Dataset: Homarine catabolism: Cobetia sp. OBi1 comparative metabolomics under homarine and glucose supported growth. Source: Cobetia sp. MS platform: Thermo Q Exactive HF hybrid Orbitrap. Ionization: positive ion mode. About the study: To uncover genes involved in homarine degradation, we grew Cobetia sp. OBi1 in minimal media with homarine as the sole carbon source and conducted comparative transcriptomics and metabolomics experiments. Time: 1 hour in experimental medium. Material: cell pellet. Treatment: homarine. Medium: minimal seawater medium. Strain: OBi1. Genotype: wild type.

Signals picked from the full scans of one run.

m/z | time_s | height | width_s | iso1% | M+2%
137.057 | 1098 | 1.9e4 | 5 | - | -
106.066 | 1098 | 1.3e4 | 18 | - | -
134.097 | 1098 | 1.0e4 | 10 | - | -
73.085 | 1098 | 9.2e3 | 61 | - | -
120.081 | 1098 | 8.7e3 | 14 | - | -
116.127 | 1098 | 8.6e3 | 56 | - | -
126.092 | 1098 | 8.0e3 | 12 | - | -
144.081 | 1099 | 1.0e4 | 20 | - | -
252.046 | 1099 | 9.1e3 | 24 | - | -
224.979 | 1099 | 8.9e3 | 29 | - | -
140.144 | 1099 | 8.8e3 | 18 | - | -
182.023 | 1099 | 8.6e3 | 36 | - | -
70.041 | 1099 | 8.5e3 | 14 | - | -
121.051 | 1099 | 7.8e3 | 7 | - | -
208.935 | 1100 | 5.4e4 | 144 | - | -
456.027 | 1101 | 1.8e4 | 55 | - | -
99.067 | 1101 | 8.4e3 | 22 | - | -
324.077 | 1101 | 8.4e3 | 27 | - | -
260.197 | 1101 | 8.0e3 | 14 | - | -
210.930 | 1102 | 2.1e4 | 142 | - | -
216.096 | 1102 | 8.9e3 | 27 | - | -
273.254 | 1102 | 8.4e3 | 48 | - | -
370.963 | 1103 | 1.1e4 | 81 | - | -
156.102 | 1103 | 8.7e3 | 20 | - | -
186.186 | 1103 | 8.2e3 | 27 | - | -
82.066 | 1104 | 7.8e3 | 26 | - | -
272.143 | 1106 | 2.8e4 | 56 | - | -
79.990 | 1106 | 9.0e3 | 121 | - | -
413.988 | 1107 | 2.2e4 | 63 | - | -
252.940 | 1107 | 1.1e4 | 97 | - | -
202.964 | 1108 | 1.8e4 | 160 | - | -
250.942 | 1108 | 1.3e4 | 57 | - | -
138.969 | 1108 | 1.0e4 | 72 | - | -
180.109 | 1109 | 1.2e4 | 91 | - | -
411.990 | 1110 | 5.0e4 | 87 | - | -
230.917 | 1110 | 3.2e4 | 140 | - | -
429.016 | 1110 | 2.2e4 | 56 | - | -
210.029 | 1110 | 1.3e4 | 175 | - | -
82.053 | 1110 | 9.7e3 | 48 | - | -
183.018 | 1110 | 8.4e3 | 81 | - | -
397.974 | 1111 | 1.1e4 | 78 | - | -
196.108 | 1111 | 1.0e4 | 44 | - | -
431.014 | 1111 | 9.7e3 | 52 | - | -
312.041 | 1111 | 8.3e3 | 16 | - | -
202.918 | 1111 | 7.9e3 | 22 | - | -
224.946 | 1112 | 9.8e3 | 147 | - | -
492.324 | 1112 | 7.9e3 | 21 | - | -
140.126 | 1113 | 1.1e4 | 261 | - | -
352.260 | 1113 | 1.0e4 | 50 | - | -
112.040 | 1113 | 8.1e3 | 64 | - | -
139.087 | 1114 | 8.1e3 | 38 | - | -
108.056 | 1116 | 8.1e3 | 114 | - | -
152.082 | 1116 | 8.0e3 | 56 | - | -
223.955 | 1118 | 9.2e3 | 23 | - | -
113.079 | 1118 | 8.0e3 | 9 | - | -
122.946 | 1119 | 8.8e3 | 13 | - | -
169.002 | 1120 | 1.4e4 | 165 | - | -
114.055 | 1120 | 9.2e3 | 151 | - | -
119.084 | 1120 | 8.5e3 | 36 | - | -
232.912 | 1122 | 1.4e4 | 86 | - | -
340.084 | 1123 | 1.0e4 | 21 | - | -
60.067 | 1123 | 9.3e3 | 28 | - | -
136.971 | 1124 | 1.0e4 | 134 | - | -
142.052 | 1127 | 8.3e3 | 20 | - | -
356.881 | 1127 | 7.9e3 | 16 | - | -
204.913 | 1128 | 1.1e4 | 30 | - | -
62.049 | 1128 | 1.0e4 | 74 | - | -
138.105 | 1129 | 6.9e4 | 10 | - | -
61.062 | 1130 | 9.5e3 | 53 | - | -
275.278 | 1130 | 9.0e3 | 11 | - | -
247.089 | 1131 | 1.4e4 | 29 | - | -
186.133 | 1131 | 1.1e4 | 25 | - | -
141.114 | 1131 | 8.1e3 | 19 | - | -
250.051 | 1131 | 7.9e3 | 80 | - | -
263.105 | 1132 | 9.7e3 | 32 | - | -
206.106 | 1132 | 8.8e3 | 12 | - | -
122.085 | 1133 | 5.1e4 | 30 | - | -
75.076 | 1133 | 1.3e4 | 31 | - | -
223.083 | 1133 | 1.1e4 | 28 | - | -
219.083 | 1133 | 9.7e3 | 24 | - | -
184.130 | 1134 | 8.2e4 | 29 | - | -
269.084 | 1134 | 1.6e4 | 31 | - | -
176.116 | 1134 | 1.0e4 | 26 | - | -
122.111 | 1134 | 9.0e3 | 18 | - | -
402.884 | 1134 | 8.7e3 | 78 | - | -
138.105 | 1135 | 7.5e4 | 9 | - | -
248.123 | 1135 | 2.0e4 | 26 | - | -
179.035 | 1135 | 1.9e4 | 64 | - | -
197.101 | 1135 | 1.7e4 | 31 | - | -
136.103 | 1135 | 1.4e4 | 32 | - | -
251.073 | 1135 | 8.0e3 | 11 | - | -
82.015 | 1136 | 8.2e3 | 33 | - | -
229.091 | 1137 | 7.8e4 | 27 | - | -
167.104 | 1137 | 4.3e4 | 26 | - | -
187.132 | 1137 | 2.9e4 | 20 | - | -
245.065 | 1137 | 9.8e3 | 22 | - | -
264.101 | 1137 | 9.4e3 | 23 | - | -
72.045 | 1137 | 9.0e3 | 171 | - | -
249.961 | 1138 | 1.5e4 | 164 | - | -
229.117 | 1138 | 1.2e4 | 32 | - | -
